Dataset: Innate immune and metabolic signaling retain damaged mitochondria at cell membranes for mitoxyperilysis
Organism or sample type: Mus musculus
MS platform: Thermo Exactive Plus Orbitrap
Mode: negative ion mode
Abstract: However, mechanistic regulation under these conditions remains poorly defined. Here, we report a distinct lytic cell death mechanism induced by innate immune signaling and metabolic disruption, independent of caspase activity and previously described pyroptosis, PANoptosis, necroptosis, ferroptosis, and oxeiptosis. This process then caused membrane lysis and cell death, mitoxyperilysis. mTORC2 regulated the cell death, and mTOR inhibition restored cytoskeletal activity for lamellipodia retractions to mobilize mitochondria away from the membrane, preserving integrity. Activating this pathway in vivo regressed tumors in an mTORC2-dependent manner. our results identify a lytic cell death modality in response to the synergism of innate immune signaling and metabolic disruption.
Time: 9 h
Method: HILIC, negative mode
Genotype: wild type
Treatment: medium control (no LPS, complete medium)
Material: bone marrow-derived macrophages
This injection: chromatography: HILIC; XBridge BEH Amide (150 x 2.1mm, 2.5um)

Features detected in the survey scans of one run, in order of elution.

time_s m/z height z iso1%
1263 196.9944 4.2e5 - -
1263 826.0775 4.1e5 3 75
1263 825.9106 3.1e5 3 142
1263 707.9231 3.0e5 - -
1263 708.0657 2.8e5 - -
1263 708.2090 2.7e5 - -
1263 154.9475 2.3e5 - -
1263 707.7795 2.0e5 - -
1263 833.2890 1.2e5 2 64
1263 825.7433 1.2e5 1 80
1263 708.3521 1.2e5 - -
1263 640.7501 4.7e4 2 44
1265 560.6948 4.1e5 2 53
1265 781.7820 2.7e5 - -
1265 688.7309 2.2e5 2 51
1265 638.2056 1.7e5 2 50
1265 888.8301 1.7e5 - -
1265 811.2953 1.2e5 - -
1265 820.9514 1.1e5 3 98
1265 431.1894 6.0e4 - -
1268 438.1728 2.4e5 - -
1268 816.2797 1.4e5 3 96
1268 807.6172 5.4e4 - -
1268 555.6966 4.1e4 - -
1270 560.7125 1.8e5 2 56
1273 61.9878 5.9e5 - -
1273 849.7610 8.4e4 2 64
1273 790.2714 8.0e4 2 75
1273 556.1959 6.2e4 2 56
1273 505.1718 6.0e4 - -
1275 711.2357 2.7e5 2 55
1275 761.7614 2.0e5 2 63
1275 453.6647 5.4e4 - -
1275 762.0165 5.1e4 - -
1278 671.2639 2.7e5 - -
1278 657.2486 2.4e5 - -
1278 806.9484 9.6e4 3 112
1278 788.2316 7.7e4 - -
1278 765.2706 3.9e4 - -
1280 812.7760 2.5e5 2 61
1280 840.6290 2.4e5 3 124
1280 896.8089 2.0e5 2 67
1280 575.6996 2.0e5 1 22
1280 863.3014 1.8e5 2 84
1280 882.8116 8.2e4 2 100
1280 801.6170 8.0e4 - -
1280 469.1436 7.1e4 - -
1280 802.2853 6.4e4 - -
1283 584.2676 1.8e5 1 26
1283 803.7706 4.0e4 2 105
1285 568.6919 2.4e5 2 47
1285 413.1298 5.1e4 2 47
1285 648.7479 4.5e4 2 64
1288 635.6807 3.5e5 2 39
1288 728.7491 3.2e5 2 48
1288 160.0616 3.1e5 - -
1288 868.2981 2.5e5 1 46
1288 796.9452 2.0e5 3 116
1288 463.6536 1.5e5 2 32
1288 585.1557 1.3e5 2 52
1288 737.2203 1.2e5 - -
1288 230.1257 1.2e5 - -
1288 648.7295 1.2e5 2 68
1288 100.0404 1.0e5 - -
1288 554.6946 8.5e4 - -
1288 801.9509 8.2e4 - -
1288 864.6393 7.0e4 3 119
1288 493.6639 5.4e4 - -
1288 665.2155 4.5e4 - -
1288 869.6457 4.0e4 - -
1288 749.2399 3.7e4 - -
1290 174.9470 5.3e5 - -
1290 600.2259 2.2e5 - -
1290 508.1789 7.4e4 2 43
1290 176.9359 5.3e4 - -
1290 290.0879 4.7e4 - -
1290 194.9465 3.9e4 - -
1293 94.9806 4.9e5 - -
1293 155.0019 4.8e5 - -
1293 76.9697 7.4e4 - -
1295 826.6234 2.2e5 3 112
1295 671.2641 9.8e4 - -
1295 875.3166 6.0e4 - -
1298 641.7400 6.9e5 2 47
1298 166.9838 5.5e5 - -
1298 484.6588 3.6e5 2 39
1298 458.6622 3.1e5 - -
1298 716.7080 2.0e5 2 47
1298 454.6483 1.9e5 2 38
1298 560.1839 1.8e5 - -
1298 475.6536 1.8e5 2 38
1298 535.1823 1.8e5 - -
1298 514.6692 1.7e5 2 47
1298 792.2630 1.7e5 - -
1298 565.1939 1.5e5 2 39
1298 293.1756 1.4e5 - -
1298 843.2899 6.8e4 - -
1298 282.1569 4.9e4 - -
1298 167.9833 4.5e4 - -
1298 433.6431 3.6e4 - -
1300 867.8070 4.4e5 2 87
1300 505.6638 7.4e4 2 46
1303 586.1993 1.3e5 - -
1303 743.5950 4.1e4 - -
1305 534.6907 1.9e5 - -
1305 636.7237 1.5e5 - -
1305 380.1674 1.1e5 - -
1307 101.0244 1.4e5 - -
1307 338.9888 1.3e5 - -
1307 797.6144 9.8e4 3 110
1310 521.1682 1.7e5 - -
1310 116.9286 1.5e5 - -
1310 729.5911 7.5e4 3 109
1310 220.9709 6.7e4 - -
1310 563.6590 6.1e4 - -
1310 248.9346 5.6e4 - -
1310 730.7464 5.5e4 - -
1310 526.1794 5.3e4 - -
1310 227.0048 5.3e4 - -
1310 136.8632 4.7e4 - -
1312 464.1457 8.4e5 2 37
1312 544.6794 7.1e5 2 42
1312 160.0616 6.1e5 - -
1312 115.0401 2.5e5 - -
1312 722.7674 2.4e5 2 60
1312 434.1351 1.8e5 2 35
1312 514.6692 1.7e5 - -
1312 87.0450 1.6e5 - -
1312 485.1508 1.5e5 - -
1312 100.0404 1.4e5 - -
1312 455.1402 1.3e5 2 32
1312 115.0765 9.3e4 - -
1312 574.6910 6.2e4 - -
1312 154.0511 6.2e4 - -
1312 184.0615 5.9e4 - -
1312 413.1300 5.1e4 - -
1312 270.1568 3.8e4 - -
1315 565.6863 1.6e5 - -
1315 201.1358 1.0e5 - -
1315 535.6742 9.7e4 - -
1317 98.0248 9.3e5 - -
1317 117.0194 6.1e5 - -
1317 134.0473 5.4e5 1 3
1317 72.9928 4.8e5 - -
1317 542.2195 4.5e5 - -
1317 68.0138 4.2e5 - -
1317 87.0086 1.9e5 - -
1317 96.0091 1.4e5 - -
1317 615.7192 1.4e5 - -
1317 356.1035 1.1e5 - -
1317 74.0244 1.1e5 - -
1317 296.0822 9.5e4 - -
1320 242.1510 2.3e5 - -
1320 106.0410 1.2e5 - -
1320 99.0200 5.4e4 - -
1320 113.0357 4.9e4 - -
1323 584.2077 8.6e5 2 52
1323 258.1822 2.6e5 1 10
1323 685.7496 1.7e5 - -
1323 515.1612 1.1e5 - -
1325 595.6965 1.5e5 2 52
1325 627.7919 1.4e5 2 56
1325 536.1664 1.0e5 - -
1325 575.1834 9.0e4 - -
1328 766.7772 3.3e5 - -
1328 114.0197 1.5e5 - -
1330 626.2006 2.7e5 2 48
1330 307.1510 1.1e5 1 15
1330 467.1883 6.3e4 - -
1330 100.0041 6.0e4 - -
1330 503.1647 5.3e4 - -
1330 777.7728 5.2e4 - -
1330 65.0141 5.2e4 - -
1330 527.2091 5.2e4 - -
1335 529.2735 4.7e4 - -
1338 159.1140 8.1e5 1 4
1338 220.9709 4.6e4 - -
1338 216.9285 4.3e4 - -
1340 123.9021 6.1e5 - -
1340 115.0037 2.6e5 - -
1340 134.8661 1.7e5 - -
1340 129.0194 1.0e5 - -
1340 265.0568 7.4e4 - -
1340 613.3371 7.3e4 - -
1340 185.0909 6.3e4 - -
1345 72.9928 3.8e5 - -
1345 85.0042 3.1e5 - -
1345 114.0197 1.6e5 - -
1348 313.1856 1.1e5 - -
1348 161.0932 3.8e4 - -
1350 227.1014 5.5e5 1 7
1350 156.0780 5.3e5 1 3
1350 255.1073 4.6e5 1 9
1350 174.1014 1.5e5 - -
1350 341.1919 1.5e5 1 14
1350 319.0596 1.5e5 1 13
1350 209.0810 1.4e5 - -
1350 231.0629 1.3e5 - -
1350 293.0630 1.2e5 - -
1350 369.1981 1.2e5 1 20
